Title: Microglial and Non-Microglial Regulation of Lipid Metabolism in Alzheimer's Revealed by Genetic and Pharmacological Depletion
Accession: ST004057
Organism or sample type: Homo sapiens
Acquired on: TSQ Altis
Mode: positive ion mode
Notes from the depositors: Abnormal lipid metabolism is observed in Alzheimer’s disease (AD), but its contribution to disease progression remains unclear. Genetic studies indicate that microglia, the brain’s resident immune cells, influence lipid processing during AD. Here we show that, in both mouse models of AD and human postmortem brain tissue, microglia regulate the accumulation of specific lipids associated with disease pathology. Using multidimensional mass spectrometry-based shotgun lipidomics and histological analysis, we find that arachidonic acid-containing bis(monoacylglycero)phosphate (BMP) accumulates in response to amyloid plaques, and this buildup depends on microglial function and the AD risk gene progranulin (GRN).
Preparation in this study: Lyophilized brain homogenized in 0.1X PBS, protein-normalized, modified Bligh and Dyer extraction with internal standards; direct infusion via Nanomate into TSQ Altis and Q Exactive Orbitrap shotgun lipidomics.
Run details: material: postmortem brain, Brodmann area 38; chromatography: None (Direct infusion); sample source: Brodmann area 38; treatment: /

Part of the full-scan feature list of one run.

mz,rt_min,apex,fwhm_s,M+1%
459.2,0.29,6.2e5,3,19
431.2,0.29,6.1e5,3,26
504.2,0.29,4.4e5,5,-
378.2,0.29,4.3e5,2,-
519.2,0.29,3.2e5,3,-
288.2,0.29,3.0e5,3,-
562.5,0.29,2.3e5,5,-
550.2,0.29,2.0e5,3,-
338.1,0.31,1.4e6,3,-
286.1,0.31,6.9e5,2,25
563.3,0.31,6.0e5,2,47
563.8,0.31,4.5e5,8,-
469.2,0.31,4.2e5,6,-
598.3,0.31,4.1e5,3,-
582.4,0.31,4.0e5,3,37
489.2,0.31,3.7e5,3,-
253.2,0.31,3.5e5,6,-
345.2,0.31,3.4e5,3,-
429.2,0.31,3.1e5,2,41
252.1,0.31,2.4e5,3,-
507.3,0.31,2.0e5,3,-
468.4,0.31,2.0e5,3,-
391.2,0.31,1.8e5,5,-
202.0,0.31,1.7e5,3,-
597.6,0.31,1.6e5,4,-
494.1,0.31,1.6e5,3,-
406.4,0.31,1.2e5,3,-
362.3,0.31,1.1e5,3,-
583.8,0.31,1.1e5,5,51
515.5,0.31,1.1e5,6,-
377.3,0.31,1.0e5,4,-
516.3,0.31,9.2e4,3,-
532.2,0.32,9.1e5,3,25
265.1,0.32,6.4e5,3,-
309.1,0.32,6.4e5,3,-
228.0,0.32,5.9e5,3,-
328.2,0.32,5.1e5,3,-
353.1,0.32,4.3e5,3,24
388.2,0.32,4.2e5,5,-
480.3,0.32,4.0e5,8,36
